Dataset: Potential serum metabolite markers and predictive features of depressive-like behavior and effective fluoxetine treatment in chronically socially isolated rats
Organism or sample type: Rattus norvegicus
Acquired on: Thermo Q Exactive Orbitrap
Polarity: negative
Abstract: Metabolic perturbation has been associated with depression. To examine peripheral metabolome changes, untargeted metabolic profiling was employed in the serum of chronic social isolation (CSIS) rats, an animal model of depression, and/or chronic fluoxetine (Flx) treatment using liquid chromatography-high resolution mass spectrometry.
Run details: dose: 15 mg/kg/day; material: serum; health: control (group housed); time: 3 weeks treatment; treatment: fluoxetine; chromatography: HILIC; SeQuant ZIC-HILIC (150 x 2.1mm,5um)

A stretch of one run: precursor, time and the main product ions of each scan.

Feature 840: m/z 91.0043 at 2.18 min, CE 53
57.078; 8764
60.679; 8481
65.228; 9523
82.162; 10000

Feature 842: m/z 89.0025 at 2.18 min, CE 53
71.014; 10000
87.009; 7224

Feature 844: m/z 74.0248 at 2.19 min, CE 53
52.534; 2081
56.022; 3721
74.025; 10000

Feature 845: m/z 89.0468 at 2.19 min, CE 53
71.014; 10000
87.009; 7964

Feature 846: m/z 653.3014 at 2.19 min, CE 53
57.988; 916
64.061; 1011
78.959; 10000
83.973; 1037
186.894; 980
264.857; 978
509.908; 1350

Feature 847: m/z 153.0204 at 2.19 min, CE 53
61.889; 4097
108.023; 10000
109.031; 9380
142.870; 4087

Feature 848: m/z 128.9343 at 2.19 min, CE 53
50.317; 7578
51.100; 6821
54.606; 7104
60.545; 9189
62.332; 9229
69.833; 8662
76.827; 8745
77.144; 9492
99.452; 9263
101.425; 9355
102.147; 9600
122.130; 9312
125.382; 10000

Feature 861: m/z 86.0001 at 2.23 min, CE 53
54.684; 1987
55.900; 1819
62.136; 2029
75.319; 2106
86.000; 10000

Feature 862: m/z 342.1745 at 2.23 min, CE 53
79.958; 10000
91.974; 8506
185.026; 8711
198.174; 8452
232.812; 7988

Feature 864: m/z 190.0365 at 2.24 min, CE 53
100.005; 9468
128.035; 10000
139.152; 8623
160.932; 8921

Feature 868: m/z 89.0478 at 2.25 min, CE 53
71.014; 10000
87.010; 4285

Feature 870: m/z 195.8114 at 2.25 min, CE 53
55.189; 3674
64.146; 3799
67.912; 3955
84.210; 4111
90.460; 3765
91.974; 4729
93.770; 3816
96.295; 4558
102.601; 3899
160.844; 10000

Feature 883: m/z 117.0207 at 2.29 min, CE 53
55.019; 1237
73.030; 10000
117.021; 469

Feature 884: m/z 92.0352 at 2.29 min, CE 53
54.487; 3000
63.048; 3435
66.510; 3127
68.657; 3262
71.444; 3596
92.035; 10000

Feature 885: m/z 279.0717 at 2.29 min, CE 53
64.899; 4631
72.012; 5249
73.030; 10000
84.865; 4846
86.872; 5981
231.016; 5845

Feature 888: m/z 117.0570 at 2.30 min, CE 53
55.019; 1407
73.030; 10000

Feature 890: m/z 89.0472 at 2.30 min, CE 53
71.014; 10000
87.009; 7124

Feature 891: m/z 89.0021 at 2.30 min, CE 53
71.014; 10000
87.009; 5722

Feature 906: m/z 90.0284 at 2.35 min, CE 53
53.048; 188
54.511; 204
64.838; 209
65.845; 268
88.013; 239
90.028; 10000

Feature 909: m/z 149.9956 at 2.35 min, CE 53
54.116; 6274
66.854; 8086
75.821; 7119
76.943; 6567
84.758; 7271
128.432; 7837
149.995; 10000

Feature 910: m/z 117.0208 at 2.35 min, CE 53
51.408; 4175
54.006; 3491
61.242; 3860
64.855; 3425
65.726; 3511
66.354; 3335
67.307; 4067
68.447; 3655
68.564; 4375
69.121; 3535
74.033; 10000
113.005; 4705

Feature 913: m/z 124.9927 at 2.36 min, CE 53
79.958; 2305
96.961; 10000
124.993; 2120

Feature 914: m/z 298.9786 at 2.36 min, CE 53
79.958; 4697
80.966; 1926
91.974; 2686
101.041; 10000
110.024; 1554
183.046; 5098
194.987; 1565
219.023; 2583
268.918; 2023
298.979; 8794

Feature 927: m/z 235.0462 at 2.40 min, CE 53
76.370; 7969
90.339; 8394
120.723; 10000
146.291; 8892

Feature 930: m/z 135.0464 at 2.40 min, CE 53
51.927; 1639
56.075; 1553
99.927; 10000
116.858; 1997
135.047; 8806

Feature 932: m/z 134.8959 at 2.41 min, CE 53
99.927; 4822
134.896; 10000

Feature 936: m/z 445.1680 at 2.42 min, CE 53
64.046; 2032
79.012; 2086
79.958; 10000
91.973; 4280
91.978; 3423
147.115; 2207
222.082; 7329

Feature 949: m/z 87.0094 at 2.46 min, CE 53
58.062; 2421
87.009; 10000

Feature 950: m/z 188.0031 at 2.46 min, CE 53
79.958; 9731
107.039; 2360
108.047; 10000
188.003; 2056

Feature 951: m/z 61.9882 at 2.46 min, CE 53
61.988; 10000

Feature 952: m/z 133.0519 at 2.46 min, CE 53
52.929; 1060
57.034; 2766
71.014; 2411
72.993; 3252
75.009; 1879
87.046; 3176
115.041; 1423
133.052; 10000

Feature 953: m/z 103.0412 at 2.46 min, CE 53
57.034; 6919
59.014; 2996
73.030; 1912
103.041; 10000

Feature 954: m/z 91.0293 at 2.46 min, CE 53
52.962; 1052
54.954; 981
56.819; 1357
60.555; 1194
66.261; 1029
68.644; 1059
78.521; 1196
79.460; 1252
91.029; 10000

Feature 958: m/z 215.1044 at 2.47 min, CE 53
91.975; 2598
173.094; 10000
212.228; 2300
215.105; 6567

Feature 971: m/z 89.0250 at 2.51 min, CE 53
71.014; 282
87.009; 214
89.025; 10000

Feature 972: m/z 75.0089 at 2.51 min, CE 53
61.897; 904
75.009; 10000

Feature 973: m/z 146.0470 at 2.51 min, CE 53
74.025; 7812
91.978; 10000
95.024; 5376
102.057; 9849
104.069; 5298
120.019; 5464
141.939; 5928

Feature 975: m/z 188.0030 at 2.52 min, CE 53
62.935; 1051
79.958; 10000
98.121; 990
108.041; 1589
108.048; 1305
109.050; 9492
115.922; 1420

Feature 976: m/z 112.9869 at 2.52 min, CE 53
54.204; 1646
60.276; 1719
63.759; 2147
68.996; 10000
82.183; 1841
83.320; 2002
91.401; 2078
93.261; 1860
99.186; 1880

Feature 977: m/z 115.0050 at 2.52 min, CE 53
51.212; 6885
58.502; 8721
71.014; 9565
80.101; 8926
80.903; 10000
